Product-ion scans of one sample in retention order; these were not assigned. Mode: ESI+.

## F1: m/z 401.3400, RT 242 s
* 289.0638 42
* 341.0955 25
* 401.3415 100

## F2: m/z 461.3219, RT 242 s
* 195.0388 14
* 417.3385 24
* 444.3985 7
* 461.3288 100

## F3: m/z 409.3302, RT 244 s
* 71.0915 2
* 116.9679 9
* 135.1189 3
* 149.0242 30
* 150.0269 25
* 168.0471 3
* 195.0347 18
* 195.0667 5
* 217.0160 2
* 392.2911 2
* 409.3289 100

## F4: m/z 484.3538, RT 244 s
* 175.0174 16
* 231.0773 44
* 355.2083 36
* 355.2181 8
* 411.2661 100

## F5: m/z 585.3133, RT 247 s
* 116.9685 9
* 195.0355 100

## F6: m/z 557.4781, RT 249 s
* 191.1762 4
* 199.1713 6
* 205.1965 3
* 297.2827 7
* 335.3311 4
* 367.3610 8
* 387.3254 6
* 401.4097 6
* 419.4235 26
* 437.4387 100
* 465.4341 29
* 521.4399 7
* 539.4463 33
* 539.4758 20

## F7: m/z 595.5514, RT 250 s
* 59.0647 18
* 195.0273 14
* 279.2271 8
* 281.2458 25
* 286.2526 31
* 301.1404 5
* 401.1909 69
* 503.3651 19
* 503.3854 36
* 519.4971 39
* 554.4293 7
* 560.4574 17
* 578.4810 24
* 595.5481 100

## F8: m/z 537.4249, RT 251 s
* 59.0624 2
* 59.0706 11
* 195.0343 19
* 519.4758 14
* 537.4213 100

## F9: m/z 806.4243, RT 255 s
* 59.0638 4
* 59.0793 1
* 184.0719 4
* 612.1806 2
* 743.4485 2
* 748.3605 6
* 748.3972 2
* 806.4274 100

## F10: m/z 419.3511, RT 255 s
* 71.0866 3
* 125.0572 4
* 127.1513 15
* 139.0405 7
* 141.0888 7
* 149.0227 14
* 157.0512 5
* 314.9854 20
* 419.3472 100

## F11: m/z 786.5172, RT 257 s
* 59.0633 2
* 59.0707 1
* 184.0715 9
* 184.0905 2
* 208.0169 1
* 768.5618 10
* 786.5241 100

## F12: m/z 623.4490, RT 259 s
* 59.0626 8
* 195.0382 6
* 329.0138 2
* 371.0575 3
* 429.2599 8
* 430.3777 3
* 563.1769 4
* 563.2070 2
* 563.2907 2
* 563.3442 4
* 565.3985 4
* 576.4080 3
* 621.4458 4
* 623.4538 100

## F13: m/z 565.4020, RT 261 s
* 116.9688 4
* 195.0362 24
* 268.9510 3
* 283.2052 2
* 310.9970 6
* 329.0071 14
* 353.0458 3
* 371.0541 100
* 427.2972 2
* 565.4029 26

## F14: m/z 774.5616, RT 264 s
* 184.0730 25
* 756.5536 61
* 774.5567 100

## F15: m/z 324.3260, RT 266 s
* 101.0784 3
* 116.9674 5
* 130.1591 15
* 139.0142 2
* 181.0613 4
* 195.0344 10
* 217.0149 2
* 223.1078 13
* 282.1432 5
* 282.1819 11
* 307.2503 4
* 307.2607 1
* 324.3259 100

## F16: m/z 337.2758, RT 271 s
* 59.0599 13
* 59.0636 20
* 167.1432 22
* 174.9222 45
* 189.1487 12
* 253.1379 14
* 277.0305 21
* 279.0921 100
* 303.3003 89
* 321.3105 23

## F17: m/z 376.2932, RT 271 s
* 182.1872 7
* 341.3062 13
* 376.2915 100

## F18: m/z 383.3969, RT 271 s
* 171.1167 10
* 175.1116 5
* 193.2006 11
* 338.3444 28
* 383.3974 100

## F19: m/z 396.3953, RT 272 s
* 59.0643 100
* 71.0880 2
* 98.9386 4
* 101.0572 4
* 149.0246 26
* 201.0394 3
* 202.0480 10
* 239.1634 3
* 261.1498 4
* 295.1966 4
* 338.3410 18
* 379.2159 10
* 396.3951 23

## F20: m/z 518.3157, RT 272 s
* 180.9816 42
* 360.3243 100
* 458.2878 4
* 518.3104 76

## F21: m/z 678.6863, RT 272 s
* 83.0843 8
* 95.0850 4
* 142.1238 6
* 321.3112 7
* 322.3228 7
* 323.3252 8
* 338.3263 8
* 338.3434 32
* 339.3426 86
* 340.3477 88
* 341.3496 18
* 483.3606 7
* 580.5413 7
* 678.6840 100

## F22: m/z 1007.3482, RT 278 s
* 479.0793 4
* 895.2285 34
* 951.2917 25
* 1007.3527 100

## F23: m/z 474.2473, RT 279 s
* 147.0206 11
* 147.1156 2
* 148.0255 3
* 165.0320 3
* 210.9904 2
* 226.0713 2
* 229.0035 4
* 305.0315 2
* 306.0372 2
* 361.0984 3
* 362.1010 8
* 362.1949 3
* 417.1569 19
* 418.1612 100

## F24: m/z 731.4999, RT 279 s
* 111.0575 11
* 111.0923 13
* 184.0694 8
* 184.0868 15
* 301.1209 12
* 414.2870 3
* 414.3100 3
* 422.9786 5
* 621.3252 13
* 643.4804 4
* 675.1024 29
* 675.1418 4
* 713.4834 100
* 731.4983 43

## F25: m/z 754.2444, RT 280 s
* 58.0703 1
* 59.0663 12
* 133.9812 3
* 565.2579 6
* 621.2894 7
* 641.1352 4
* 694.3587 21
* 698.1711 23
* 754.2441 100

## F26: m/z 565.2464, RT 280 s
* 195.0359 4
* 215.1431 4
* 223.0520 20
* 241.0637 3
* 271.2069 6
* 279.1135 14
* 297.1254 3
* 329.0072 3
* 335.1761 8
* 371.0543 16
* 397.0610 5
* 453.1212 19
* 509.1845 63
* 565.2469 100

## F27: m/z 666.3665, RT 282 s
* 223.0516 2
* 335.1759 3
* 433.1541 3
* 453.1231 4
* 509.1843 12
* 565.2465 9
* 621.3085 100
* 666.3663 94

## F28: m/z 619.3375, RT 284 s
* 431.1368 100

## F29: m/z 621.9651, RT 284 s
* 205.0418 4
* 215.1424 7
* 223.0512 31
* 241.0617 4
* 271.2040 20
* 279.1136 28
* 335.1772 21
* 397.0594 8
* 433.1535 15
* 453.1209 36
* 509.1835 100
* 510.1911 9
* 565.2458 63
* 566.2501 10

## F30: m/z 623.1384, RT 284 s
* 223.0517 21
* 224.0545 14
* 279.1140 15
* 280.1174 15
* 335.1788 15
* 336.1801 17
* 453.1250 11
* 454.1234 31
* 455.1258 22
* 509.1851 20
* 510.1880 100
* 511.1874 92
* 566.2502 64
* 567.2519 65

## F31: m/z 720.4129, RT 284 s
* 100.1133 11
* 184.0730 5
* 367.0969 4
* 397.0195 3
* 471.1026 1
* 509.2022 1
* 565.2555 2
* 604.1966 2
* 621.3080 9
* 621.3401 1
* 660.2548 4
* 718.0135 3
* 718.1425 3
* 720.4114 100

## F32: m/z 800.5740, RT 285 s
* 184.0736 24
* 782.5634 98
* 800.5779 100

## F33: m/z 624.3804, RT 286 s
* 223.0506 13
* 224.0537 13
* 225.0561 10
* 280.1173 12
* 281.1192 10
* 336.1802 11
* 337.1824 9
* 455.1272 26
* 456.1301 19
* 510.1873 14
* 511.1889 57
* 512.1917 100
* 567.2538 20
* 568.2542 80

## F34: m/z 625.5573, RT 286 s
* 223.0510 13
* 225.0555 4
* 271.2052 5
* 279.1130 6
* 335.1779 7
* 453.1196 13
* 457.1380 5
* 509.1843 28
* 511.1887 7
* 512.1923 16
* 513.2006 19
* 565.2447 100
* 568.2557 8
* 569.2577 16

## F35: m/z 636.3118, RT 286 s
* 223.0617 10
* 321.1575 6
* 337.1527 9
* 339.8829 25
* 441.3219 4
* 441.9868 100
* 509.2082 27
* 575.9416 12
* 618.0020 65
* 618.0180 13
* 619.2949 34

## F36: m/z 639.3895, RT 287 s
* 223.0511 3
* 279.1138 3
* 280.1172 3
* 335.1759 3
* 336.1802 3
* 453.1199 4
* 454.1248 6
* 509.1830 9
* 510.1875 24
* 565.2438 3
* 566.2495 20
* 621.3077 3
* 622.3116 100

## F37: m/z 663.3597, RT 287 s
* 272.2078 9
* 279.1127 12
* 280.1194 10
* 336.1784 8
* 453.1175 8
* 453.1348 8
* 454.1254 18
* 509.1812 31
* 510.1853 43
* 565.2471 18
* 566.2473 19
* 621.3107 47
* 622.3135 100
* 663.3617 11

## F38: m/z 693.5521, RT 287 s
* 73.0802 1
* 125.0004 1
* 184.0728 37
* 185.0736 5
* 186.0763 2
* 223.0518 2
* 509.1796 3
* 565.2669 1
* 606.3674 1
* 621.3063 12
* 693.5438 100

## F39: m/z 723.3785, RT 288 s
* 102.0909 5
* 102.1260 6
* 509.1787 19
* 540.4607 3
* 566.2388 6
* 566.2651 7
* 620.3376 19
* 621.3007 24
* 621.3193 6
* 622.3109 100
* 622.3389 5
* 663.2195 7
* 663.3394 4
* 723.3859 75

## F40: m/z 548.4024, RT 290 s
* 195.0346 3
* 210.1852 6
* 227.2075 2
* 257.2132 11
* 331.2527 5
* 376.3918 19
* 394.4034 6
* 427.0268 6
* 428.0145 4
* 488.1883 3
* 513.4160 20
* 530.3970 9
* 531.4188 9
* 548.4037 100

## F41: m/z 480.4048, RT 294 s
* 57.0770 3
* 125.0606 3
* 167.0699 8
* 174.1502 8
* 177.0912 4
* 217.1771 4
* 399.3630 9
* 403.3577 21
* 417.3687 20
* 427.3704 34
* 445.3528 16
* 445.3755 91
* 463.3715 40
* 480.3998 100

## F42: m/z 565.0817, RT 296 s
* 116.9685 3
* 195.0359 23
* 268.9518 3
* 310.9964 3
* 329.0059 14
* 353.0423 3
* 371.0536 100
* 565.0856 8

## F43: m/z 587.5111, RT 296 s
* 195.0353 10
* 250.1779 100
* 393.2932 3
* 587.5060 64

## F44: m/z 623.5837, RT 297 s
* 59.0652 12
* 59.0835 5
* 271.2099 3
* 286.2498 8
* 336.1839 7
* 510.1873 7
* 511.1993 3
* 567.2465 4
* 623.5862 100

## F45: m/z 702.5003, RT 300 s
* 184.0708 28
* 223.0630 1
* 251.1275 2
* 281.0496 3
* 341.0156 4
* 355.0703 6
* 371.0889 5
* 371.1073 3
* 429.0912 3
* 445.1147 3
* 445.1326 3
* 702.5073 100

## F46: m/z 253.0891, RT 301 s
* 59.0642 43
* 88.9380 3
* 114.9553 2
* 116.9686 66
* 134.9785 6
* 152.9878 3
* 195.0359 100
* 253.0884 8

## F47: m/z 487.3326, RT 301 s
* 180.1035 11
* 232.9884 41
* 263.0793 3
* 319.1412 15
* 375.2117 12
* 417.1608 6
* 427.0162 100
* 427.0554 4
* 427.3630 9
* 487.3387 46

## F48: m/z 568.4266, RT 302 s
* 169.0997 5
* 341.2239 4
* 421.3263 4
* 476.3621 23
* 508.3290 14
* 510.2948 9
* 536.1478 10
* 568.4248 100

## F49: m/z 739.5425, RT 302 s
* 184.0736 4
* 185.0764 2
* 556.4663 12
* 556.4822 8
* 598.4794 1
* 680.4657 37
* 681.5452 4
* 697.5245 4
* 739.5348 100

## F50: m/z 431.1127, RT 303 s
* 116.9674 26
* 134.9771 5
* 195.0356 59
* 237.0824 100
* 237.1398 2

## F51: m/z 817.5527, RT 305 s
* 163.1119 6
* 184.0735 7
* 219.1736 9
* 470.2258 6
* 503.2908 5
* 576.2703 8
* 632.3370 12
* 688.3931 45
* 697.5299 7
* 713.4957 6
* 744.4573 18
* 757.5191 5
* 757.5476 11
* 817.5646 100

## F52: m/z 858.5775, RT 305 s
* 59.0668 2
* 59.0738 1
* 184.0734 4
* 504.4880 2
* 534.4995 1
* 675.5345 9
* 697.5131 3
* 698.5343 2
* 773.5027 6
* 773.5378 1
* 796.5157 5
* 798.4663 15
* 800.5617 4
* 858.5781 100

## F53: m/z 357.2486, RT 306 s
* 118.9167 6
* 162.9456 49
* 162.9602 7
* 184.0676 3
* 222.0217 17
* 348.2439 29
* 357.2512 100

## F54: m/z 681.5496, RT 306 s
* 223.0478 2
* 331.1388 1
* 433.1621 2
* 474.4798 4
* 498.4844 12
* 498.5011 5
* 509.1837 8
* 565.2389 6
* 619.4059 2
* 621.3076 27
* 622.4732 30
* 622.5220 1
* 639.3210 9
* 681.5491 100

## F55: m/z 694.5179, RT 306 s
* 280.2640 4
* 419.2550 2
* 448.7830 4
* 474.4658 8
* 492.4777 9
* 579.5320 21
* 624.4016 1
* 628.3845 2
* 654.4127 2
* 654.4354 1
* 664.9794 8
* 692.3073 2
* 692.3280 2
* 694.5156 100

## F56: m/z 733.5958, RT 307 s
* 184.0730 40
* 675.5413 100
* 733.5912 21

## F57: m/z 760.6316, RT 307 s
* 86.0984 11
* 124.9987 2
* 184.0738 37
* 185.0746 3
* 186.0790 1
* 198.0893 4
* 689.5505 11
* 700.5491 1
* 701.4865 3
* 760.6280 100

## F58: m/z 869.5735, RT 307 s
* 184.0731 24
* 673.4061 3
* 675.5392 100
* 869.5632 14

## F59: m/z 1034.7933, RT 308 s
* 514.4659 5
* 638.4520 15
* 697.5214 100
* 1034.7878 79

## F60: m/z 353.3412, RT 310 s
* 69.0729 40
* 116.9670 2
* 127.0861 3
* 146.8732 15
* 148.8891 17
* 195.0383 6
* 232.9824 81
* 250.9921 6
* 285.2797 11
* 293.0038 48
* 293.0346 3
* 311.0179 4
* 353.3412 100

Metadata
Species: Homo sapiens
Material: plasma
Method: QTOF positive mode
Data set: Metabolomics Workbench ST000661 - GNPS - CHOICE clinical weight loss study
